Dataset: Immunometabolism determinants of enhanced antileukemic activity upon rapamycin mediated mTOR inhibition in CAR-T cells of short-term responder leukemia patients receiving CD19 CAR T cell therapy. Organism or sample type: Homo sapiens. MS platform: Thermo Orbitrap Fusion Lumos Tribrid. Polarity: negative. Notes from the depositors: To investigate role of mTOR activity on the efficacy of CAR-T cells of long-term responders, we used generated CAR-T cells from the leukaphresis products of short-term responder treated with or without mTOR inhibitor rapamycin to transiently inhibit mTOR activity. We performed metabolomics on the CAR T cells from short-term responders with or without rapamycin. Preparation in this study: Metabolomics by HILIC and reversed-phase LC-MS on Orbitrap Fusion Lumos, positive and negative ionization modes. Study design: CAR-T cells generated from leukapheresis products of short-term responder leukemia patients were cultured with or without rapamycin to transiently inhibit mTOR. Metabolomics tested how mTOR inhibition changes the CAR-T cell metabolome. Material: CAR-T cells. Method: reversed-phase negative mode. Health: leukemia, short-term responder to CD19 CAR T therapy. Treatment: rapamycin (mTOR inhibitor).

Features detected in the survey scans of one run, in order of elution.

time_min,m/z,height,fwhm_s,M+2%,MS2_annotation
1.57,394.1734,1.1e6,4,3,
1.57,270.0520,8.9e5,5,-,
1.57,473.2972,7.5e5,3,-,
1.57,278.0599,7.2e5,5,7,
1.59,269.0443,8.5e5,6,-,
1.63,323.0286,2.0e7,5,2,
1.63,670.0921,1.8e6,4,6,
1.63,444.0329,1.4e6,4,-,
1.63,404.0146,9.6e5,5,27,
1.63,422.9538,7.2e5,4,15,
1.64,346.0560,7.6e7,5,2,
1.64,693.1189,5.1e6,4,6,
1.64,445.9808,3.7e6,5,13,
1.64,444.9729,2.9e6,4,-,
1.64,414.0435,2.6e6,4,2,C11H14N5NaO9P-
1.64,715.1009,1.2e6,4,6,
1.64,117.9287,1.0e6,25,-,
1.68,653.1400,1.5e6,3,-,
1.70,306.0767,2.0e7,4,4,
1.70,286.1747,2.7e6,4,2,
1.70,174.0408,2.7e6,4,-,
1.70,124.1219,1.8e6,4,-,
1.70,328.0586,1.7e6,4,4,
1.70,135.0312,1.7e6,4,-,C5H3N4O-
1.70,358.9880,1.6e6,4,3,
1.70,406.0020,8.6e5,4,8,
1.71,362.0507,5.9e6,6,2,
1.71,231.9676,1.5e6,4,-,
1.71,243.9680,9.6e5,4,-,
1.72,347.0399,3.2e6,6,2,
1.72,233.9469,1.1e6,5,-,
1.77,283.9331,1.2e6,8,32,
1.79,188.9802,2.3e6,5,-,
1.80,195.0448,1.0e8,6,2,
1.80,444.0088,8.1e6,5,6,
1.80,293.9621,7.2e6,8,-,
1.80,413.0793,3.8e6,5,5,
1.80,194.0394,2.9e6,6,-,
1.80,114.0277,2.3e6,7,-,
1.80,113.0214,1.9e6,6,-,
1.80,294.9697,1.8e6,5,13,
1.80,465.9907,1.6e6,6,5,
1.80,496.9203,8.2e5,6,7,
1.81,191.0203,3.0e6,6,2,Citric acid; C6H8O7 [M-H]-
1.93,112.9854,1.6e8,8,-,
1.93,226.9785,8.3e6,6,1,
1.93,507.8755,3.3e6,5,2,
1.93,248.9604,3.0e6,7,-,
1.93,411.8936,1.8e6,5,2,
1.93,439.8884,1.2e6,5,2,
1.93,643.8510,9.1e5,4,-,
1.94,429.8596,1.1e6,5,34,
1.94,351.8435,1.0e6,6,-,
1.96,309.9012,7.8e5,10,-,
2.00,128.0352,1.5e7,6,1,C5H6NO3-
2.01,272.9577,9.0e5,6,-,
2.01,196.0227,7.5e5,6,-,C6H7NNaO5-
2.05,606.0748,2.5e6,19,5,
2.05,565.0477,1.0e6,21,-,Uridine diphosphate glucose; C15H24N2O17P2 [M-H]-
2.07,117.9286,8.5e5,75,-,
2.08,611.1448,1.4e6,7,10,
2.09,235.9261,5.7e6,21,2,
2.11,225.8974,1.1e6,10,30,
2.11,190.9286,8.2e5,21,32,
2.11,215.8685,8.1e5,8,-,
2.12,207.9311,1.6e6,21,-,
2.12,198.9363,1.2e6,23,-,
2.12,145.9308,1.1e6,21,-,
2.12,205.8397,7.2e5,7,-,
2.18,265.9668,2.7e6,10,-,
2.20,121.0442,6.6e7,3,-,
2.22,296.0077,7.4e6,6,-,
2.22,265.0780,5.5e6,6,2,
2.22,220.9695,2.2e6,8,-,
2.22,245.9093,1.3e6,9,61,
2.22,440.0416,1.2e6,5,4,
2.22,297.0146,1.2e6,6,45,
2.22,239.9437,8.0e5,7,33,
2.22,305.0234,7.7e5,5,7,
2.23,122.0472,3.4e6,6,1,
2.23,281.8860,2.1e6,7,94,
2.23,120.0387,1.4e6,6,-,
2.23,121.0486,8.3e5,6,88,
2.34,116.9285,6.0e6,37,-,
2.35,207.8368,7.5e5,105,-,
2.46,235.9261,5.6e6,169,-,
2.46,207.9311,1.7e6,167,2,
2.46,145.9309,1.1e6,105,-,
2.46,225.8974,1.0e6,88,-,
2.46,215.8685,8.6e5,95,-,
2.48,205.8398,7.7e5,105,-,
2.86,116.9285,4.1e6,24,-,
2.88,112.9857,1.7e6,29,-,
2.99,190.9285,8.8e5,174,-,
3.12,267.0734,1.4e6,7,1,
3.24,116.9285,3.2e6,5,-,
3.32,116.9285,3.3e6,10,-,
3.47,112.9857,1.8e6,18,-,
3.53,116.9285,2.9e6,8,-,
3.62,116.9285,2.9e6,25,-,
3.99,112.9857,1.8e6,25,-,C2F3O2-
4.12,116.9286,2.4e6,26,-,
4.33,112.9857,1.7e6,26,-,C2F3O2-
4.49,116.9286,2.1e6,6,-,
4.65,116.9285,2.1e6,50,-,
5.22,311.0053,7.8e5,17,-,
5.24,319.0133,1.2e6,15,6,
5.27,165.0751,4.6e6,9,-,
5.27,716.2333,2.1e6,7,-,
5.27,233.0625,1.5e6,13,-,
5.27,430.0746,1.4e6,12,-,
5.27,596.1568,1.4e6,9,6,
5.27,431.0813,1.3e6,9,-,
5.27,550.1512,1.3e6,8,9,
5.27,476.0798,8.5e5,12,-,
5.28,112.9857,1.9e6,56,-,C2F3O2-
5.41,116.9286,1.8e6,93,-,
5.41,112.9857,1.8e6,4,-,
5.67,190.9285,8.0e5,224,-,
6.86,112.9857,1.8e6,89,-,C2F3O2-
7.05,116.9286,1.3e6,53,-,
7.08,112.9857,1.8e6,51,-,C2F3O2-
7.41,327.1280,8.5e5,33,2,
7.88,116.9286,1.2e6,5,-,
7.98,116.9286,1.2e6,24,-,
8.06,112.9857,1.8e6,25,-,C2F3O2-
8.17,198.9364,2.4e6,224,-,
8.32,116.9286,1.1e6,4,-,
8.40,116.9286,1.0e6,3,-,
8.41,112.9857,1.8e6,3,-,
8.64,112.9857,1.9e6,9,-,C2F3O2-
8.76,116.9286,1.0e6,2,-,
8.77,112.9857,1.9e6,2,-,C2F3O2-
8.89,116.9286,1.0e6,8,-,
8.92,116.9286,1.0e6,3,-,
8.98,116.9286,1.0e6,5,-,
8.99,174.9561,8.7e5,228,-,
9.02,112.9857,2.0e6,15,-,C2F3O2-
9.08,150.0681,3.2e6,2,-,
9.09,259.0033,8.9e5,9,-,
9.10,106.0776,7.0e6,2,-,
9.11,371.1590,8.1e5,4,4,
9.12,151.0704,2.1e8,5,1,
9.12,150.0684,9.6e6,4,-,
9.12,173.0527,8.3e6,7,-,
9.12,356.0606,5.6e6,5,2,
9.12,325.1309,4.8e6,5,2,
9.12,347.1129,3.2e6,5,-,
9.12,365.0760,2.3e6,5,7,
9.12,530.1205,1.4e6,5,3,
9.12,341.0959,1.2e6,5,-,
9.12,219.0581,1.2e6,8,-,
9.12,552.1027,7.6e5,7,5,
9.14,116.9285,1.2e6,17,-,
9.14,369.0947,1.0e6,7,-,
9.14,387.0582,8.3e5,6,-,
9.14,250.9956,8.0e5,8,15,
9.15,275.9356,8.3e5,8,-,
9.15,311.9126,8.0e5,8,-,
9.15,313.9095,7.9e5,7,-,
9.17,295.9932,1.2e6,9,-,
9.29,198.9364,1.9e6,78,-,
9.39,112.9856,2.0e6,30,-,C2F3O2-
9.39,116.9285,1.2e6,5,-,
9.56,116.9285,1.2e6,4,-,
9.63,116.9285,1.2e6,4,-,
9.73,116.9285,1.3e6,6,-,
9.80,112.9856,2.1e6,20,-,C2F3O2-
9.90,112.9856,2.1e6,11,-,C2F3O2-
10.00,116.9285,1.6e6,18,-,
10.00,190.9285,7.1e5,180,-,
10.03,178.0510,9.0e5,4,-,
10.07,112.9856,2.2e6,3,-,
10.07,116.9285,1.6e6,3,-,
10.14,116.9285,1.8e6,5,-,
10.15,112.9856,2.2e6,5,-,C2F3O2-
10.20,112.9856,2.1e6,4,-,C2F3O2-
10.20,116.9285,1.7e6,4,-,
10.43,116.9285,2.0e6,16,-,
10.45,207.9311,8.4e5,152,-,
10.52,235.9261,3.6e6,188,-,
10.58,112.9856,2.6e6,21,-,C2F3O2-
10.67,173.0819,2.1e6,6,-,C8H13O4-
10.68,112.9856,3.1e6,25,-,C2F3O2-
10.95,261.1342,1.1e6,5,-,C12H21O6-
10.95,171.0663,3.8e6,7,1,C8H11O4-
10.95,127.0765,9.2e5,6,-,C7H11O2-
11.00,116.9285,2.3e6,27,-,
11.07,116.9285,2.3e6,5,-,
11.15,112.9856,3.0e6,10,-,C2F3O2-
11.17,187.0976,5.3e6,5,-,C9H15O4-
11.17,116.9285,2.4e6,6,-,
11.34,227.0926,1.0e6,5,-,C11H15O5-
11.35,116.9285,2.6e6,8,-,
11.41,214.1448,7.6e5,5,-,C11H20NO3-
11.46,353.0488,9.8e5,5,5,
11.48,226.9949,7.1e5,71,-,C5H2F7O2-
11.52,112.9856,3.6e6,16,-,C2F3O2-
11.52,116.9285,2.7e6,10,-,
11.52,174.9561,1.0e6,222,-,
